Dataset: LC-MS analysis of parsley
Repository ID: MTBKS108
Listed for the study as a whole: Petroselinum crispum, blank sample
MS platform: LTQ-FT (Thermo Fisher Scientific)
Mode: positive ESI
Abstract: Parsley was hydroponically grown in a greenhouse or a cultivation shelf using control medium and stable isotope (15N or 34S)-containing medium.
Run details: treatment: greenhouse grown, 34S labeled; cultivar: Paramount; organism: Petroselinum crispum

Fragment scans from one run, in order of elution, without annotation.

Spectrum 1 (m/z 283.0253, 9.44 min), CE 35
94.9918 2, 180.1444 2, 223.1473 2, 236.2502 3, 237.0771 6, 241.9373 100, 247.2559 3, 255.1165 3, 259.8288 20, 264.0973 2, 265.1630 10

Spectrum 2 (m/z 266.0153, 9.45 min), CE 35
221.9640 3, 225.0024 100, 242.2864 3, 242.8952 16

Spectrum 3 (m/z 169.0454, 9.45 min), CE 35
127.9230 100, 146.0114 5

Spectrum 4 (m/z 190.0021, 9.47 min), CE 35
128.9144 55, 129.9513 100, 133.0390 39, 143.1064 18, 144.0916 30, 146.9884 62, 149.1483 17, 156.9574 21, 160.1526 22, 162.0866 14, 168.9534 54, 171.0271 12, 172.1962 14, 174.1591 11

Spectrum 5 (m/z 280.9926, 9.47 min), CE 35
121.0658 2, 180.1467 8, 237.1237 14, 239.1530 4, 241.0554 3, 241.9637 100, 254.1317 2, 255.0272 7, 258.8747 2, 259.7178 15, 261.7794 3, 265.1732 10

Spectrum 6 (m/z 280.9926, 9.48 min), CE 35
180.0506 2, 223.1859 3, 236.9699 10, 239.1045 3, 241.9830 100, 247.2989 2, 254.9581 5, 262.0153 2, 265.1481 10

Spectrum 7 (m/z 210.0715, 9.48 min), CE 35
140.1512 4, 147.1317 2, 149.9574 3, 150.8304 3, 164.0336 18, 166.0319 10, 168.0080 11, 168.9213 100, 174.0353 4, 189.2039 42, 191.9903 30, 193.1090 13, 195.0362 12, 197.8259 17

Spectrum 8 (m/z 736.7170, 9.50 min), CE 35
508.3698 8, 556.9533 13, 572.3116 12, 607.0696 100, 622.2238 16, 623.0698 30, 639.7233 11, 671.8538 9, 680.7253 7, 689.6974 9, 690.5571 7, 706.8549 18, 707.5668 7, 713.1208 14

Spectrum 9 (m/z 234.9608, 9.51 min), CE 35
88.0456 6, 104.8682 4, 122.1077 10, 151.0350 8, 172.0634 6, 175.0848 4, 179.2241 38, 188.0440 22, 188.9740 77, 191.0319 20, 198.2130 12, 207.0392 35, 216.1699 16, 217.0510 100

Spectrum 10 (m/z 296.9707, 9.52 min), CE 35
182.9221 100, 200.7983 17, 251.1216 9, 279.0745 3

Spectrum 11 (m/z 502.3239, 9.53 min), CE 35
355.2014 19, 387.0036 99, 387.9616 55, 388.9784 78, 390.9130 30, 414.9928 20, 428.7566 90, 442.7904 95, 444.8652 46, 455.9457 100, 456.9626 35, 473.2684 26, 474.5761 31, 484.8847 20

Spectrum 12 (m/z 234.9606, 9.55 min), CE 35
121.9650 13, 130.9570 3, 146.9652 8, 157.1445 3, 167.0480 2, 175.1544 3, 177.0280 2, 179.1088 34, 188.8810 85, 191.0992 13, 193.0951 8, 205.0123 6, 206.9570 16, 217.1652 100

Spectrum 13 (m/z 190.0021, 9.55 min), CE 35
114.9568 14, 128.9572 36, 129.9893 100, 131.0290 18, 132.9490 32, 134.0959 14, 143.0776 14, 144.0047 23, 146.9946 53, 149.0438 23, 161.1424 21, 169.0142 31, 172.1208 16, 177.8181 33

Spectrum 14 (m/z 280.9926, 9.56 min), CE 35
108.9998 3, 169.1867 2, 180.1411 7, 223.0666 2, 237.0739 12, 239.0876 3, 240.8970 3, 242.0169 100, 247.3090 6, 253.0341 2, 254.9533 9, 259.7130 18, 264.1394 3, 265.0573 9

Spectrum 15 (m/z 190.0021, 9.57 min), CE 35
130.0257 64, 132.8838 53, 142.9738 31, 144.1266 24, 147.0156 48, 148.0246 22, 148.9783 33, 160.9850 28, 167.0503 16, 168.9768 100, 171.2038 11, 172.1454 24, 178.7929 12, 181.0465 11

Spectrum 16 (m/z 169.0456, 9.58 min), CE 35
127.9332 100, 145.8766 5

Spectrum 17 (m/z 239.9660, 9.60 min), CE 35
198.8783 100, 216.7600 9

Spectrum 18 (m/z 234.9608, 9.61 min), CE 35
88.0705 7, 122.1657 4, 129.9159 11, 144.8463 5, 147.1176 6, 176.8896 5, 179.0950 34, 188.2360 28, 188.9274 66, 192.7887 4, 198.1334 7, 207.0023 14, 217.1361 100, 220.2048 7

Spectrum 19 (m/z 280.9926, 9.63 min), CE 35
180.1972 28, 199.0618 12, 223.0043 24, 224.1344 8, 235.2189 17, 236.0618 43, 238.1104 6, 240.8712 100, 253.2725 6, 253.9875 12, 263.1995 12, 264.2113 9, 265.1366 17, 266.0251 6

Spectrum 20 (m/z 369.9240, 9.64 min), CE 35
240.9913 25, 254.9184 91, 255.8850 100, 256.9569 34, 257.9202 14, 272.8426 24, 273.9083 18, 296.0182 33, 296.7714 23, 323.1718 15, 325.8834 50, 327.0549 24, 329.0060 17, 349.7385 11

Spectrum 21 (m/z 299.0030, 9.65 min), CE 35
182.9898 57, 183.8940 18, 184.9212 100, 200.9827 8, 202.9124 13, 239.0787 24, 240.0168 4, 253.0382 18, 255.0094 11, 255.9330 4, 258.0821 2, 270.8707 11, 280.0258 4, 281.0767 7

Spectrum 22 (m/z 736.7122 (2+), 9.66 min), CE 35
556.6714 7, 606.0089 17, 607.0013 44, 622.0128 20, 622.8832 100, 635.7455 9, 640.2041 13, 656.8820 10, 689.5268 19, 690.3054 8, 691.1629 10, 713.1257 20, 817.2056 9, 891.1658 10

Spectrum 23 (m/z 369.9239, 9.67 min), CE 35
239.8578 65, 241.0062 28, 254.8999 100, 256.0307 72, 256.9518 22, 257.9694 21, 272.8944 28, 273.8346 24, 274.8348 10, 296.0526 19, 296.9602 15, 325.8445 34, 326.9891 24, 342.1316 11

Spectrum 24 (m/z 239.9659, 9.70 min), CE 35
198.8937 100, 216.8530 10

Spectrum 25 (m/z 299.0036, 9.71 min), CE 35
182.8708 63, 183.9826 22, 184.9017 100, 200.9075 8, 202.7622 25, 239.1355 29, 240.1157 7, 252.1336 3, 252.9941 17, 255.1980 13, 270.9389 7, 281.2094 3

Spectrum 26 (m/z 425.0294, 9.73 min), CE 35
295.2789 19, 308.9928 10, 311.1349 46, 328.9432 9, 347.1863 6, 351.1179 14, 352.9417 8, 365.2735 7, 379.0078 13, 383.8683 100, 396.7487 11, 400.8460 14, 412.9062 8, 414.8680 6

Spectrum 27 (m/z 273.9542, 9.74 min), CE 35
214.9125 100, 227.0735 8, 227.9399 15, 231.0254 4, 233.1469 3, 245.1166 7, 246.0579 7, 255.0438 4

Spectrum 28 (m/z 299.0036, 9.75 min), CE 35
182.9733 50, 183.9621 16, 184.9479 100, 200.8924 12, 202.1562 4, 202.9321 9, 239.1096 22, 239.9828 9, 252.3137 8, 253.0735 18, 255.0222 10, 258.0099 4, 270.9101 5

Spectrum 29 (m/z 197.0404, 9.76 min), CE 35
141.0934 8, 151.0471 43, 152.9069 100, 153.9397 11, 155.9770 45, 167.0426 13, 169.0317 69, 174.1178 12, 176.2093 94, 176.9402 11, 179.0194 39, 185.0693 19, 186.1638 39, 188.0691 6

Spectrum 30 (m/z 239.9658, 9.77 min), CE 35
198.8331 100, 216.7676 10

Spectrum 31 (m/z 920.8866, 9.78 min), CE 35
458.8192 14, 460.7366 18, 558.7673 29, 672.7646 7, 678.9094 10, 692.7396 12, 791.0235 18, 804.6650 85, 806.6356 100, 868.5226 9

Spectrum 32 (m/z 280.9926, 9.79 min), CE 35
109.0546 15, 207.2432 14, 222.9736 16, 224.0759 13, 235.1289 71, 236.8919 33, 239.7437 100, 252.9420 63, 257.1340 14, 262.1026 28, 263.1548 28, 265.0138 84, 266.2808 13, 270.8967 47

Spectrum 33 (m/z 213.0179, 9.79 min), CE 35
98.9083 21, 126.9361 13, 148.9573 67, 166.9910 100, 168.8730 40, 169.8552 33, 170.8969 22, 171.8336 12, 183.0307 79, 184.9898 29, 192.0290 16, 195.0921 46, 201.1025 26, 209.8414 13

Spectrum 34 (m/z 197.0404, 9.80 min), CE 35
84.8866 23, 93.1301 4, 94.9279 6, 109.0439 11, 138.9372 4, 140.0372 4, 148.8367 4, 151.1764 8, 152.8871 100, 154.0351 6, 168.9572 46, 173.8266 4, 175.9239 30, 179.0054 39

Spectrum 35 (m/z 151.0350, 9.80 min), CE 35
109.8844 100, 127.8447 4

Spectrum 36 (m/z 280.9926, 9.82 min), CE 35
165.1823 11, 196.9523 9, 198.9798 10, 234.1693 9, 235.1259 45, 236.9959 31, 238.9561 9, 239.9529 22, 250.9645 10, 252.8939 41, 263.2402 19, 265.0391 100, 270.9395 9, 273.0710 6

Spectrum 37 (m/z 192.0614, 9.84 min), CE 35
119.1000 6, 120.9198 7, 146.0332 12, 147.8807 22, 149.0421 21, 149.9974 35, 150.8737 82, 156.1071 15, 162.9319 20, 164.1686 14, 171.0820 100, 173.1167 6, 174.0742 18, 179.8141 86

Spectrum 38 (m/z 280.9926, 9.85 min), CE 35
128.1724 9, 165.1053 8, 197.9575 10, 223.8215 30, 224.9781 10, 235.0768 47, 235.9563 8, 236.8926 39, 238.9687 35, 239.8801 100, 252.9241 64, 261.9457 9, 263.1620 7, 265.1257 51

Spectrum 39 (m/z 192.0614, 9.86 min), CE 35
116.0741 7, 118.9860 18, 132.9113 15, 146.0049 14, 147.9978 10, 149.9508 33, 151.0415 100, 156.1221 31, 163.0977 12, 163.9735 20, 169.0822 21, 171.0784 85, 173.9932 29, 179.9306 34

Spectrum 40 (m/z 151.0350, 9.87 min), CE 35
109.8467 100, 127.7940 4

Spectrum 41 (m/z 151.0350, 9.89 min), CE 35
109.9065 100, 127.8745 4

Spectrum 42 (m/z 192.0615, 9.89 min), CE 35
84.0048 10, 107.1019 10, 132.8666 20, 134.1542 9, 145.9363 30, 147.9254 16, 150.9404 51, 154.1364 16, 156.1571 9, 161.9975 16, 163.9948 25, 171.0201 100, 174.1607 16, 180.0037 47

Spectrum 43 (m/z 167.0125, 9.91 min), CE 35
125.8819 100

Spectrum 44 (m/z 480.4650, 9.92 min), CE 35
258.1023 70, 328.7164 44, 349.8758 63, 350.8762 66, 365.9444 52, 366.9839 75, 434.2643 44, 438.9283 48, 452.8192 100, 459.1204 85, 459.7967 95, 461.0452 35, 467.9030 92, 468.8741 40

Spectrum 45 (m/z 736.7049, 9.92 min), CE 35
441.8948 11, 572.7933 16, 604.8820 38, 605.9853 52, 606.8952 100, 622.2667 15, 622.9097 94, 638.8658 12, 643.0943 13, 670.6645 37, 671.9112 16, 706.7518 45, 708.5826 25, 713.1584 23

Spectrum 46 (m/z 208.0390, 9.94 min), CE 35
112.9879 4, 123.9360 3, 131.1123 39, 149.1505 7, 150.9763 6, 161.8550 14, 163.9856 10, 166.9968 100, 172.0639 4, 173.1336 3, 187.1428 22, 189.1395 7, 190.0601 17, 192.0277 4

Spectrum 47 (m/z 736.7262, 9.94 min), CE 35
477.0803 7, 552.6465 8, 556.8051 14, 557.7822 6, 572.9045 11, 606.8445 100, 622.7236 42, 671.8116 15, 686.6686 11, 688.0604 8, 688.7499 8, 702.6162 18, 708.7847 10, 713.8753 9

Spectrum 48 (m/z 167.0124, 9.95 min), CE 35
55.0322 12, 73.0442 12, 101.1005 14, 121.0543 15, 123.0217 11, 138.0526 35, 139.1581 49, 145.9259 100, 149.0501 61, 153.0039 16

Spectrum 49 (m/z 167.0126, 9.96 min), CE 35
125.9328 100

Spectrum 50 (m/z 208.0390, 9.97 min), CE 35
113.0770 6, 131.0880 44, 132.1120 4, 151.9973 4, 162.1200 6, 163.9501 13, 166.9459 100, 176.2161 4, 184.9083 19, 187.1313 23, 189.0023 7, 189.9862 26, 195.9251 8, 199.2298 5

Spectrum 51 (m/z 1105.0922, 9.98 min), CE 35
442.8448 65, 832.6544 55, 891.2393 94, 974.0552 35, 991.2620 78, 991.8767 31, 1028.7629 35, 1089.2834 100

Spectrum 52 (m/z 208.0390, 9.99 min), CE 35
113.0799 7, 122.9902 3, 131.0436 35, 139.9477 4, 149.0035 5, 161.9937 13, 164.1467 8, 166.9530 100, 179.8438 8, 184.8968 8, 187.1656 11, 190.1244 13, 196.0697 12, 199.1253 3

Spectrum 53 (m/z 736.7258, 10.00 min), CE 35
353.2247 8, 556.9750 7, 573.9529 10, 580.5754 6, 592.1356 7, 604.6551 12, 606.0450 23, 606.9307 100, 621.9208 19, 622.8123 27, 655.1551 9, 671.7132 9, 680.4177 10, 686.8128 13

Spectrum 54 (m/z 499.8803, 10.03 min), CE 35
369.0966 20, 369.9963 100, 370.9503 45, 384.8237 60, 385.9956 78, 387.1734 19, 387.9414 22, 403.8470 34, 426.0175 23, 427.0181 20, 453.9756 93, 471.0642 31, 471.9983 31, 472.8717 21

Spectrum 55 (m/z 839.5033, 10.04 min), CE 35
539.5780 27, 610.4935 27, 689.9152 29, 709.9853 46, 720.8409 28, 724.8364 88, 725.7393 100, 769.8289 62, 778.1059 32, 822.6277 45

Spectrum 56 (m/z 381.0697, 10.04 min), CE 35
138.0672 10, 222.9737 19, 267.2254 22, 307.0587 19, 325.0661 10, 335.2718 26, 336.9163 100, 338.0169 25, 340.2665 9, 350.8888 8, 352.8922 9, 353.9506 25, 371.7092 19, 373.3748 12

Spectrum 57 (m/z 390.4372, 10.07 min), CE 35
214.9047 65, 259.1681 39, 317.0496 55, 330.8663 96, 334.9431 31, 344.0640 100, 345.0078 79, 346.0230 34, 346.9800 39, 361.9710 22, 362.8338 22, 366.9753 22, 372.1298 35, 374.3733 21

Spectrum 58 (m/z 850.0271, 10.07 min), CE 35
442.8361 10, 464.0342 12, 574.9117 9, 638.8108 11, 696.7313 10, 704.7125 9, 705.4030 17, 719.7874 80, 720.8149 16, 734.7928 100, 735.8651 39, 736.8848 23, 753.9789 12, 822.8017 28

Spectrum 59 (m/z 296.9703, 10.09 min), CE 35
182.8988 100, 200.9127 18, 251.0894 15, 252.8351 2, 255.8929 3, 269.1251 4

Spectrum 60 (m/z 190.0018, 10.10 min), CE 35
100.9141 29, 129.0265 35, 130.0101 49, 131.0650 18, 132.9024 51, 144.0542 17, 145.9852 25, 147.0326 21, 147.9024 18, 162.1071 16, 168.9230 100, 171.0932 26, 172.0594 26, 177.8862 38
